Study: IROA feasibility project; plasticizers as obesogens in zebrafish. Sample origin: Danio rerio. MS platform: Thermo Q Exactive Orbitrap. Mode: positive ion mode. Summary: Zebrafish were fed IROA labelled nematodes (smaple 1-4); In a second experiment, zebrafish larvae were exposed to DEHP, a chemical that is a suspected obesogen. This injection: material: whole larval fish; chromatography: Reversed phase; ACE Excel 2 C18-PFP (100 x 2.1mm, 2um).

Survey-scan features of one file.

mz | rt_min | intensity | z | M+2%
142.098 | 17.01 | 5.7e4 | - | -
156.076 | 17.01 | 4.9e4 | - | -
117.066 | 17.02 | 2.7e5 | 1 | -
123.067 | 17.02 | 1.0e5 | - | -
127.086 | 17.02 | 7.6e4 | - | -
76.039 | 17.02 | 6.1e4 | - | -
160.074 | 17.02 | 3.4e5 | - | -
73.052 | 17.02 | 2.5e5 | - | -
80.050 | 17.02 | 2.3e5 | - | -
97.052 | 17.02 | 1.6e5 | - | -
114.068 | 17.02 | 1.1e5 | - | -
169.085 | 17.02 | 6.3e4 | - | -
74.060 | 17.03 | 3.5e5 | - | -
138.102 | 17.03 | 2.2e5 | 1 | -
165.078 | 17.03 | 1.3e5 | - | -
177.077 | 17.03 | 1.2e5 | - | -
150.090 | 17.03 | 7.7e4 | - | -
188.093 | 17.03 | 7.2e4 | - | -
141.079 | 17.03 | 6.9e4 | - | -
214.109 | 17.03 | 5.9e4 | - | -
152.082 | 17.03 | 2.8e5 | - | -
100.063 | 17.03 | 2.6e5 | - | -
154.098 | 17.03 | 1.6e5 | - | -
162.090 | 17.03 | 1.5e5 | - | -
147.067 | 17.03 | 1.5e5 | - | -
200.093 | 17.03 | 2.3e5 | - | -
135.066 | 17.03 | 1.3e5 | - | -
97.063 | 17.03 | 1.1e5 | - | -
106.048 | 17.03 | 8.5e4 | - | -
139.074 | 17.04 | 8.7e4 | - | -
150.102 | 17.04 | 8.6e4 | - | -
71.060 | 17.04 | 8.0e4 | - | -
137.094 | 17.04 | 7.7e4 | - | -
193.103 | 17.04 | 6.5e4 | - | -
159.066 | 17.04 | 2.9e5 | - | -
106.040 | 17.04 | 1.1e5 | - | -
146.071 | 17.04 | 9.4e4 | - | -
97.071 | 17.04 | 9.1e4 | - | -
72.044 | 17.04 | 3.7e5 | - | -
161.094 | 17.04 | 2.2e5 | - | -
199.085 | 17.04 | 1.9e5 | - | -
178.084 | 17.04 | 1.6e5 | - | -
100.052 | 17.04 | 1.1e5 | - | -
119.060 | 17.04 | 9.4e4 | - | -
183.063 | 17.04 | 6.7e4 | - | -
181.108 | 17.04 | 6.2e4 | - | -
72.068 | 17.04 | 5.3e4 | - | -
109.063 | 17.05 | 3.6e5 | - | -
84.044 | 17.05 | 3.2e5 | 1 | 5
136.050 | 17.05 | 3.0e5 | - | -
191.092 | 17.05 | 2.5e5 | - | -
109.039 | 17.05 | 2.1e5 | - | -
166.085 | 17.05 | 1.8e5 | - | -
194.116 | 17.05 | 1.1e5 | - | -
129.066 | 17.05 | 5.2e4 | - | -
190.085 | 17.05 | 5.1e4 | - | -
122.047 | 17.05 | 2.5e5 | - | -
215.116 | 17.05 | 2.4e5 | 1 | -
82.042 | 17.06 | 1.9e5 | - | -
115.050 | 17.06 | 1.5e5 | - | -
141.066 | 17.06 | 5.8e4 | - | -
173.082 | 17.06 | 1.4e5 | - | -
230.135 | 17.06 | 8.0e4 | - | -
187.098 | 17.06 | 6.4e4 | - | -
137.058 | 17.06 | 6.3e4 | - | -
123.114 | 17.06 | 5.0e4 | - | -
207.119 | 17.06 | 7.3e4 | - | -
150.097 | 17.07 | 9.5e4 | - | -
104.037 | 17.07 | 2.0e5 | - | -
94.040 | 17.07 | 6.2e4 | - | -
127.069 | 17.07 | 2.4e5 | - | -
175.086 | 17.07 | 1.8e5 | - | -
134.060 | 17.07 | 1.5e5 | - | -
120.067 | 17.07 | 1.2e5 | - | -
225.098 | 17.07 | 1.1e5 | - | -
168.089 | 17.08 | 1.6e5 | - | -
166.061 | 17.08 | 1.6e5 | - | -
121.075 | 17.08 | 9.0e4 | - | -
139.069 | 17.08 | 8.0e4 | - | -
148.074 | 17.08 | 2.2e5 | - | -
180.089 | 17.08 | 1.5e5 | - | -
110.075 | 17.08 | 9.8e4 | - | -
85.053 | 17.08 | 6.9e4 | - | -
82.042 | 17.09 | 2.2e5 | - | -
164.101 | 17.09 | 1.1e5 | - | -
108.098 | 17.10 | 2.4e5 | - | -
97.040 | 17.10 | 1.8e5 | - | -
109.065 | 17.10 | 2.5e5 | - | -
166.108 | 17.10 | 1.1e5 | - | -
150.066 | 17.11 | 1.8e5 | - | -
248.113 | 17.11 | 8.5e4 | - | -
181.099 | 17.11 | 5.3e4 | - | -
149.099 | 17.11 | 5.3e4 | - | -
207.087 | 17.12 | 1.4e5 | - | -
82.042 | 17.12 | 1.8e5 | - | -
123.043 | 17.12 | 1.6e5 | - | -
81.025 | 17.12 | 1.5e5 | - | -
99.051 | 17.12 | 1.4e5 | - | -
149.033 | 17.12 | 1.3e5 | - | -
81.041 | 17.12 | 1.4e5 | - | -
125.034 | 17.13 | 8.3e4 | - | -
151.088 | 17.13 | 7.7e4 | - | -
113.066 | 17.13 | 2.0e5 | - | -
177.102 | 17.14 | 1.4e5 | - | -
121.052 | 17.14 | 9.9e4 | - | -
95.050 | 17.18 | 1.1e5 | - | -
149.132 | 17.18 | 1.1e5 | - | -
149.036 | 17.18 | 1.0e5 | - | -
81.026 | 17.18 | 8.9e4 | - | -
81.065 | 17.18 | 7.8e4 | - | -
94.076 | 17.19 | 8.1e4 | - | -
175.098 | 17.20 | 1.1e5 | - | -
124.076 | 17.20 | 2.0e5 | - | -
149.035 | 17.22 | 6.3e4 | - | -
161.138 | 17.22 | 9.2e4 | - | -
94.077 | 17.22 | 5.5e4 | - | -
149.132 | 17.22 | 6.4e4 | - | -
123.113 | 17.24 | 6.2e4 | - | -
135.118 | 17.26 | 1.0e5 | - | -
161.134 | 17.26 | 6.1e4 | - | -
84.068 | 17.30 | 2.0e5 | 1 | -
86.024 | 17.31 | 1.8e5 | - | -
135.035 | 17.33 | 7.9e4 | - | -
86.023 | 17.33 | 1.9e5 | - | -
85.035 | 17.38 | 5.8e4 | - | -
86.037 | 17.40 | 6.2e4 | - | -
81.041 | 17.41 | 5.5e4 | - | -
85.035 | 17.46 | 5.4e4 | - | -
